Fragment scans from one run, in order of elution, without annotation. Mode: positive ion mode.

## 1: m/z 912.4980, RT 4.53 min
473.251 [100] 376.197 [88] 667.360 [85]
861.471 [57] 570.306 [56] 302.157 [48]
279.141 [46] 850.463 [45] 323.180 [36]
195.117 [32] 474.260 [32] 851.470 [31]
668.364 [30] 862.472 [29] 331.185 [28]
155.085 [27] 400.221 [25] 70.067 [24]

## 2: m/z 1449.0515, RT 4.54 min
729.411 [100] 730.414 [42] 535.301 [39]
632.355 [26] 438.246 [23] 614.344 [14]
536.304 [12] 876.483 [10] 731.417 [10]
633.357 [10] 1259.367 [8] 1259.030 [7]
1259.702 [6] 420.235 [6] 877.485 [5]
439.249 [5] 615.346 [5] 341.190 [5]

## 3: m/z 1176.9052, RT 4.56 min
729.412 [100] 535.301 [57] 438.247 [49]
730.414 [44] 632.355 [42] 614.346 [24]
323.180 [19] 420.235 [17] 536.303 [17]
439.249 [15] 1024.553 [14] 731.412 [14]
226.125 [14] 876.482 [14] 339.212 [13]
633.357 [13] 662.383 [13] 116.073 [12]

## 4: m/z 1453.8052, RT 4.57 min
729.412 [100] 730.415 [52] 535.302 [45]
438.246 [29] 632.357 [27] 731.418 [19]
536.305 [18] 614.345 [16] 633.359 [14]
876.483 [10] 439.250 [9] 1453.805 [9]
341.191 [8] 420.237 [7] 1259.701 [7]
615.347 [7] 877.487 [7] 226.124 [6]

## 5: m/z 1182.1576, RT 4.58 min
729.410 [100] 438.246 [73] 1121.955 [72]
632.356 [63] 730.412 [55] 535.301 [53]
1121.619 [52] 1122.288 [43] 195.118 [36]
1121.282 [34] 1122.617 [33] 126.057 [32]
614.344 [32] 1056.916 [29] 1024.553 [27]
323.182 [27] 339.214 [26] 661.383 [25]

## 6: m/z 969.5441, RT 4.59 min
729.413 [100] 438.247 [90] 535.301 [82]
875.486 [79] 875.989 [77] 876.488 [62]
195.118 [56] 632.359 [50] 714.401 [48]
614.348 [48] 730.415 [46] 302.159 [44]
323.180 [44] 155.085 [43] 126.059 [42]
941.042 [42] 120.084 [41] 714.902 [41]

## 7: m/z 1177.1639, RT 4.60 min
729.413 [100] 535.303 [67] 438.247 [46]
730.416 [46] 632.355 [44] 614.342 [29]
876.486 [22] 195.118 [22] 633.358 [21]
323.181 [17] 341.192 [17] 536.302 [17]
661.380 [17] 420.236 [16] 662.381 [15]
226.124 [15] 126.058 [14] 339.212 [14]

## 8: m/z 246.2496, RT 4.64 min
246.249 [100] 228.237 [24] 88.079 [11]
202.223 [6] 106.089 [5] 102.094 [5]
70.067 [2] 184.211 [2] 230.244 [2]
124.089 [1] 229.240 [1]

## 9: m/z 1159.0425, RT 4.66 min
729.413 [100] 535.300 [57] 438.247 [48]
632.358 [44] 730.416 [40] 614.344 [36]
876.486 [33] 116.074 [29] 536.306 [29]
732.391 [28] 557.322 [26] 226.126 [23]
415.241 [21] 420.235 [20] 341.191 [19]
633.359 [19] 318.152 [19] 585.318 [19]

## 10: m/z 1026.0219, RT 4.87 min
136.079 [100] 120.084 [47] 86.099 [21]
212.108 [19] 110.074 [18] 129.105 [15]
201.129 [13] 297.198 [13] 279.105 [12]
325.196 [10] 137.082 [10] 159.095 [9]
199.186 [8] 302.108 [8] 718.352 [7]
814.875 [7] 604.296 [7] 187.077 [7]

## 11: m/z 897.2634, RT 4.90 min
136.079 [100] 120.084 [53] 86.099 [18]
110.074 [17] 212.110 [14] 129.106 [13]
137.083 [12] 201.130 [10] 159.094 [8]
789.937 [8] 119.052 [8] 733.393 [7]
187.112 [6] 733.900 [6] 279.106 [6]
790.443 [6] 297.201 [6] 233.099 [5]

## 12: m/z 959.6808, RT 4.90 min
136.079 [100] 120.084 [50] 86.099 [19]
110.074 [14] 212.109 [13] 279.104 [12]
297.201 [11] 201.128 [11] 129.106 [9]
137.083 [9] 159.082 [7] 187.075 [7]
119.053 [7] 302.108 [7] 325.195 [6]
603.798 [5] 652.787 [5] 121.088 [5]

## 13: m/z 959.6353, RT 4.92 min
136.079 [100] 120.084 [53] 86.099 [18]
110.074 [16] 212.109 [15] 201.130 [14]
129.105 [14] 279.105 [12] 325.196 [11]
297.201 [10] 159.082 [9] 137.083 [9]
119.051 [8] 121.087 [7] 155.086 [7]
603.296 [6] 302.109 [6] 187.077 [5]

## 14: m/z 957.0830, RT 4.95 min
136.079 [100] 120.084 [60] 86.099 [31]
110.074 [20] 212.109 [20] 297.200 [14]
199.185 [13] 201.128 [12] 129.105 [11]
159.093 [11] 137.083 [10] 325.196 [9]
91.057 [8] 279.105 [8] 187.077 [7]
789.938 [7] 789.363 [7] 119.052 [7]

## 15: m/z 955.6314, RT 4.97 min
136.079 [100] 120.084 [57] 86.099 [27]
110.074 [20] 212.108 [18] 129.105 [14]
199.185 [14] 201.129 [11] 325.196 [9]
159.092 [9] 137.083 [9] 297.199 [8]
279.108 [8] 119.052 [8] 121.087 [6]
226.124 [6] 91.056 [6] 227.180 [5]

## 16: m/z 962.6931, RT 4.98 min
136.079 [100] 120.083 [47] 86.099 [21]
212.108 [21] 187.149 [18] 129.105 [16]
199.186 [16] 110.074 [16] 297.200 [10]
137.081 [10] 325.195 [9] 279.105 [8]
159.095 [8] 226.123 [8] 72.083 [7]
201.131 [6] 155.086 [6] 119.052 [6]

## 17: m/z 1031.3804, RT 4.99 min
136.079 [100] 120.084 [47] 199.185 [39]
86.099 [38] 129.106 [20] 212.110 [19]
187.150 [19] 110.074 [16] 227.183 [15]
297.199 [13] 137.083 [12] 201.130 [9]
325.195 [9] 159.096 [8] 311.179 [7]
789.361 [7] 488.263 [7] 302.104 [7]

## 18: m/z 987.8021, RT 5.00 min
136.079 [100] 120.084 [61] 86.099 [22]
129.105 [17] 756.404 [12] 212.110 [12]
512.221 [11] 279.104 [10] 110.074 [10]
643.319 [9] 199.185 [8] 297.198 [7]
625.303 [7] 201.128 [7] 738.390 [6]
229.126 [6] 183.120 [6] 251.110 [6]

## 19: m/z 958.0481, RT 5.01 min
136.079 [100] 120.084 [43] 86.099 [24]
110.074 [13] 199.186 [13] 212.108 [13]
129.105 [13] 201.128 [11] 187.148 [10]
297.200 [9] 121.086 [8] 790.438 [8]
137.082 [7] 159.095 [7] 130.069 [6]
325.194 [6] 227.181 [6] 84.084 [6]

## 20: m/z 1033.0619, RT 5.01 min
136.079 [100] 120.084 [48] 199.186 [37]
86.098 [32] 129.105 [16] 227.181 [15]
297.199 [13] 212.110 [13] 110.073 [13]
187.149 [12] 311.180 [12] 130.069 [9]
325.194 [9] 159.093 [9] 137.083 [8]
279.107 [8] 143.120 [8] 226.126 [7]

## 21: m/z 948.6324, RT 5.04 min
136.079 [100] 120.084 [65] 199.186 [33]
86.099 [31] 212.108 [23] 129.105 [16]
110.074 [15] 201.130 [15] 297.200 [15]
227.181 [14] 325.196 [12] 279.105 [8]
159.095 [8] 137.083 [8] 603.297 [8]
789.365 [8] 119.052 [7] 121.087 [7]

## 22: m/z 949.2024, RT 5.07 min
136.079 [100] 120.084 [70] 199.185 [34]
86.099 [30] 212.109 [18] 129.105 [17]
110.074 [14] 297.200 [14] 325.195 [10]
201.130 [10] 227.182 [9] 279.104 [8]
789.359 [7] 143.121 [7] 137.082 [7]
121.087 [7] 187.077 [6] 603.296 [6]

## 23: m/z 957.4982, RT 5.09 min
136.079 [100] 120.084 [60] 86.099 [22]
159.095 [18] 129.105 [13] 110.075 [12]
130.068 [11] 212.109 [10] 201.128 [9]
257.099 [9] 226.124 [8] 274.126 [8]
121.087 [7] 790.444 [7] 137.081 [6]
246.132 [6] 612.806 [6] 70.067 [6]

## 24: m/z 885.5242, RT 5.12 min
136.079 [100] 120.084 [43] 86.100 [24]
199.186 [24] 129.106 [16] 212.107 [16]
227.181 [12] 297.198 [9] 325.195 [9]
110.074 [8] 159.096 [8] 279.105 [8]
70.068 [7] 201.128 [7] 137.082 [7]
215.146 [7] 187.078 [6] 311.181 [6]

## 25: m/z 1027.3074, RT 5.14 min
136.079 [100] 120.084 [62] 199.186 [26]
159.095 [25] 86.099 [24] 130.068 [19]
129.106 [13] 257.098 [13] 227.181 [12]
110.073 [11] 226.124 [11] 274.127 [9]
137.082 [9] 246.129 [9] 311.179 [8]
201.128 [8] 212.110 [7] 119.052 [7]

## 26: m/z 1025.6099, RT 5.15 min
136.079 [100] 120.084 [66] 199.185 [27]
86.099 [27] 159.096 [20] 212.109 [15]
110.074 [15] 130.068 [15] 129.105 [13]
297.200 [12] 227.181 [11] 257.098 [10]
137.083 [10] 226.124 [9] 325.194 [9]
201.129 [8] 311.182 [8] 246.130 [8]

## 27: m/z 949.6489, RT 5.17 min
136.079 [100] 120.084 [56] 199.186 [31]
86.099 [31] 212.109 [17] 110.074 [15]
227.182 [15] 325.196 [12] 297.200 [12]
129.105 [12] 159.095 [10] 155.085 [9]
279.104 [9] 201.128 [8] 119.052 [8]
143.121 [7] 227.108 [6] 137.083 [6]

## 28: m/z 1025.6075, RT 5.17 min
136.079 [100] 120.084 [54] 86.099 [31]
199.186 [27] 159.094 [23] 212.108 [17]
110.074 [16] 226.124 [14] 227.183 [14]
129.105 [14] 130.069 [14] 274.125 [12]
201.128 [9] 257.099 [9] 311.179 [9]
70.067 [9] 137.082 [8] 325.195 [8]

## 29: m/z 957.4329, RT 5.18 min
136.079 [100] 120.084 [55] 159.096 [24]
86.099 [16] 129.106 [15] 130.069 [14]
110.074 [13] 226.124 [11] 789.938 [9]
119.052 [9] 274.125 [8] 733.890 [8]
137.082 [7] 212.109 [7] 156.085 [7]
84.083 [7] 790.435 [6] 278.120 [6]

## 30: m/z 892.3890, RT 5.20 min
136.079 [100] 120.084 [58] 86.099 [20]
159.095 [18] 129.105 [15] 110.074 [13]
212.108 [12] 137.082 [11] 201.128 [9]
789.936 [9] 199.184 [8] 790.443 [8]
263.109 [7] 119.053 [7] 733.392 [7]
91.056 [6] 121.087 [6] 84.083 [6]

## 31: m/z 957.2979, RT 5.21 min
136.079 [100] 120.084 [59] 159.096 [19]
86.099 [17] 110.073 [17] 130.068 [16]
129.105 [15] 137.082 [11] 789.937 [11]
201.129 [9] 212.108 [9] 274.125 [8]
119.053 [8] 257.096 [7] 733.394 [7]
70.066 [7] 226.123 [7] 156.083 [7]

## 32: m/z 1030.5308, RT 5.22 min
136.079 [100] 120.084 [67] 159.095 [61]
86.099 [36] 245.102 [31] 199.185 [23]
707.323 [22] 129.106 [22] 344.174 [22]
475.300 [21] 347.236 [21] 104.055 [16]
130.068 [15] 542.240 [14] 121.087 [13]
737.439 [12] 233.171 [12] 212.109 [12]

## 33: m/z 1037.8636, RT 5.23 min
136.079 [100] 120.083 [58] 129.106 [29]
86.099 [28] 199.184 [22] 159.095 [19]
130.069 [18] 245.102 [14] 110.075 [14]
1037.849 [12] 137.084 [11] 212.106 [11]
279.104 [10] 184.111 [10] 311.178 [9]
227.176 [8] 84.084 [8] 263.116 [8]

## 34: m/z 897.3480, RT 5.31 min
136.079 [100] 120.083 [59] 129.105 [21]
86.099 [17] 159.096 [16] 110.073 [15]
201.127 [10] 733.391 [9] 789.939 [9]
212.108 [9] 119.052 [9] 130.069 [8]
790.435 [8] 263.108 [8] 790.936 [8]
257.099 [8] 274.126 [7] 137.081 [7]

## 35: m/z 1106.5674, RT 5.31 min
136.079 [100] 120.083 [46] 159.095 [36]
86.099 [35] 199.186 [33] 129.105 [31]
130.069 [29] 212.108 [26] 274.125 [25]
226.125 [20] 297.199 [20] 257.097 [18]
70.068 [15] 156.085 [14] 246.131 [14]
1104.338 [13] 110.073 [13] 170.065 [12]

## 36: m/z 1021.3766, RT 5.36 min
136.079 [100] 120.084 [49] 86.099 [30]
199.185 [22] 212.108 [17] 159.096 [16]
110.074 [15] 297.200 [15] 227.180 [13]
129.106 [12] 226.125 [10] 130.069 [10]
201.128 [10] 325.196 [8] 137.082 [8]
70.067 [7] 91.057 [7] 279.105 [7]

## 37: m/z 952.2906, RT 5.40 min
136.079 [100] 120.084 [59] 86.099 [29]
199.184 [17] 212.107 [14] 129.106 [13]
159.095 [13] 137.082 [12] 110.074 [11]
201.127 [10] 227.182 [8] 325.194 [7]
311.180 [7] 121.087 [7] 297.199 [7]
70.067 [6] 279.108 [5] 267.156 [5]

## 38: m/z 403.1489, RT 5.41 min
373.101 [100] 403.149 [24] 374.106 [22]
388.124 [11] 355.089 [7] 358.073 [6]
327.095 [5] 330.082 [5]

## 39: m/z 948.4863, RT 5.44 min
136.079 [100] 120.084 [52] 86.099 [25]
212.108 [21] 199.185 [16] 129.107 [15]
297.198 [14] 159.095 [12] 325.195 [11]
110.073 [10] 201.127 [9] 72.083 [8]
279.104 [8] 129.068 [8] 137.082 [7]
263.111 [7] 311.179 [7] 227.179 [7]

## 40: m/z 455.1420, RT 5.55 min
425.094 [100] 426.096 [24] 455.143 [23]
440.116 [20] 453.199 [16] 441.119 [11]
427.101 [5] 397.094 [4] 382.080 [4]

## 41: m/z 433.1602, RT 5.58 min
133.068 [100] 403.111 [97] 433.159 [45]
404.115 [20] 418.134 [12] 385.095 [11]
151.078 [10] 131.006 [8] 388.082 [7]
387.084 [7] 357.103 [7] 105.077 [6]
417.129 [6] 373.071 [6] 134.068 [6]
120.085 [5] 304.993 [5]

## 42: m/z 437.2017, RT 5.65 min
437.202 [100] 246.984 [21] 228.972 [21]
131.003 [18] 149.014 [12] 397.164 [7]
415.174 [7] 167.024 [4] 210.965 [2]
398.170 [2] 172.950 [2] 136.925 [2]
303.137 [2] 341.137 [2] 112.994 [2]
154.936 [2] 248.983 [2] 306.119 [1]

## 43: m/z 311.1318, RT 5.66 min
142.941 [100] 311.130 [31] 151.077 [14]
144.937 [5]

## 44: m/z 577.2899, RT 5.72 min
311.131 [100] 142.940 [21] 312.134 [14]
313.127 [4]

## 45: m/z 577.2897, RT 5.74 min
311.131 [100] 142.940 [26] 312.134 [15]
329.142 [4] 313.128 [4]

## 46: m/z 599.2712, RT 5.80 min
311.130 [100] 312.133 [19] 142.941 [18]
313.129 [5] 599.268 [4] 329.141 [4]

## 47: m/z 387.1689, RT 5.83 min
136.924 [100] 154.934 [72] 172.945 [37]
341.135 [28] 190.955 [22] 305.113 [18]
323.124 [16] 115.088 [12] 359.146 [11]
261.180 [6] 116.072 [5] 156.931 [5]

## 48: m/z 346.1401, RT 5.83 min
136.923 [100] 154.935 [70] 172.945 [32]
190.957 [20] 323.124 [7] 341.134 [5]
138.921 [5]

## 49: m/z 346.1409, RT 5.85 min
136.923 [100] 154.934 [72] 172.945 [47]
190.955 [24] 323.122 [12] 341.138 [10]
305.115 [8] 156.932 [5]

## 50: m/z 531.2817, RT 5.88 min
119.087 [100] 118.088 [98] 120.091 [10]
135.083 [10] 437.200 [9] 263.134 [8]
133.065 [8] 341.134 [6] 116.072 [4]
136.924 [4]

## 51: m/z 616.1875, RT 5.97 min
616.186 [100] 557.173 [37] 558.174 [16]
311.132 [15] 614.191 [8] 142.940 [4]
555.180 [3] 341.135 [3] 559.175 [2]
603.526 [2] 177.950 [2] 136.923 [2]
353.201 [2] 324.130 [2] 558.025 [2]
455.999 [2] 312.140 [2] 195.965 [2]

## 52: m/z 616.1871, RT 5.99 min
616.187 [100] 557.174 [40] 311.132 [19]
558.176 [15] 614.188 [11] 540.016 [7]
136.924 [4] 478.000 [4] 154.934 [4]
555.181 [4] 323.128 [3] 393.968 [2]
498.154 [2] 556.191 [2] 213.976 [2]
312.136 [2]

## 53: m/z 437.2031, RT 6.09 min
437.202 [100] 303.127 [12] 131.005 [3]
149.015 [3] 228.971 [3] 304.131 [3]
259.101 [2] 246.984 [2] 311.134 [1]
397.168 [1] 415.179 [1] 341.142 [1]
110.077 [1] 167.027 [1]

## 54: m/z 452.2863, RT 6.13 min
311.264 [100] 312.269 [21] 280.268 [13]
121.105 [9] 95.088 [7] 109.104 [6]
173.028 [6] 155.014 [6] 237.226 [5]
97.104 [5] 281.271 [4]

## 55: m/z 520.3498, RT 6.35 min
184.077 [100] 481.243 [42] 461.215 [15]
463.230 [11] 185.082 [9] 125.002 [9]
482.251 [9] 104.109 [4] 280.925 [4]

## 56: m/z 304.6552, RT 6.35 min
284.300 [100] 254.290 [85] 266.292 [39]
285.304 [23] 95.087 [20] 136.935 [11]
286.307 [8] 212.240 [7] 267.293 [7]
240.272 [6] 255.296 [6]

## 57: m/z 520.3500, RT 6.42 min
184.077 [100] 104.109 [24] 520.350 [13]
125.002 [6] 185.080 [5] 86.098 [5]

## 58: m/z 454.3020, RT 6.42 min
313.280 [100] 311.264 [26] 314.284 [16]
280.269 [8] 95.086 [6] 109.105 [6]
282.285 [6] 312.269 [5] 257.250 [5]
239.239 [5] 85.104 [5]

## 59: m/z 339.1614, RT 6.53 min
142.940 [100] 339.161 [47] 144.940 [10]
133.066 [10]

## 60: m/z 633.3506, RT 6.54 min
339.161 [100] 340.164 [20] 142.940 [18]
341.160 [7] 357.172 [5]

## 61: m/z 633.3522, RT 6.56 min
339.162 [100] 142.940 [23] 340.165 [17]
341.160 [6] 357.173 [6]

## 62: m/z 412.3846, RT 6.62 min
136.924 [100] 154.933 [73] 172.945 [42]
369.166 [41] 312.295 [38] 255.236 [27]
190.954 [24] 351.155 [23] 333.146 [22]
412.383 [20] 387.182 [12] 313.298 [9]
272.262 [7] 256.238 [6] 370.165 [5]
289.209 [5] 102.091 [4] 208.970 [4]

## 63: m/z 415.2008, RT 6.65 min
136.923 [100] 154.934 [78] 369.168 [33]
172.944 [32] 333.145 [31] 351.155 [24]
190.957 [22] 387.178 [12] 370.169 [7]
271.199 [6] 156.933 [6] 334.152 [6]
290.848 [5] 352.163 [5] 388.182 [5]
138.918 [5] 155.014 [5] 192.884 [5]

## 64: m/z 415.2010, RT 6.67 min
136.924 [100] 154.934 [79] 172.946 [45]
369.168 [40] 333.148 [25] 351.158 [19]
190.956 [16] 387.178 [11] 289.208 [7]
352.161 [7] 370.171 [5] 253.191 [5]
344.885 [5] 208.969 [4] 138.920 [4]
271.200 [4]

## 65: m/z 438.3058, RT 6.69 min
266.289 [100] 284.300 [24] 267.292 [24]
155.012 [8] 438.305 [7] 285.304 [5]
364.267 [5] 420.295 [5]

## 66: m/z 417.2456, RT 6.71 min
136.924 [100] 154.934 [68] 369.167 [39]
172.945 [34] 333.146 [21] 351.155 [20]
190.958 [18] 387.181 [8] 272.838 [4]
192.883 [4]

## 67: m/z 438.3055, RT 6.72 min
266.289 [100] 284.301 [23] 267.293 [21]
155.014 [13] 285.302 [7] 364.270 [6]
438.305 [6] 95.088 [5] 420.294 [5]
164.987 [4] 98.985 [4]

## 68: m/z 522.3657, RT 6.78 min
184.077 [100] 104.109 [23] 522.365 [22]
185.080 [7] 504.354 [6] 125.002 [6]
86.098 [4]

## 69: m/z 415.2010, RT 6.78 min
136.925 [100] 154.934 [71] 351.157 [35]
172.945 [32] 369.169 [32] 190.956 [21]
333.149 [21] 370.173 [10] 271.196 [8]
387.178 [8] 289.212 [7] 334.149 [6]
388.187 [5] 208.967 [4]

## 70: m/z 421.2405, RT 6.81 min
421.240 [100] 321.149 [58] 419.190 [49]
146.984 [47] 221.060 [30] 322.154 [9]
203.047 [8] 365.217 [5] 131.004 [3]
141.090 [3] 222.060 [3] 341.184 [3]
164.996 [3] 246.984 [2] 285.113 [2]

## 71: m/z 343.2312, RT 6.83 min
341.268 [100] 323.259 [65] 324.261 [15]
297.241 [10] 140.041 [5]

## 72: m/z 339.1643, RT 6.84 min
323.257 [100] 142.941 [81] 339.162 [32]
297.238 [12] 324.258 [9]

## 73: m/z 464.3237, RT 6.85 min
292.305 [100] 310.317 [33] 293.310 [26]
464.321 [13] 311.320 [8] 390.288 [7]
446.313 [6] 98.985 [5] 131.004 [4]

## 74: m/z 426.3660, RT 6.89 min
426.367 [100] 85.030 [94] 309.287 [19]
144.107 [13] 265.255 [12] 367.297 [12]
97.105 [6] 311.229 [6] 258.048 [5]

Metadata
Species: Homo sapiens
Acquired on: maXis
Time: time point 9
Extract: methanol
Material: saliva
Data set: SEED - Saliva Metabolomics
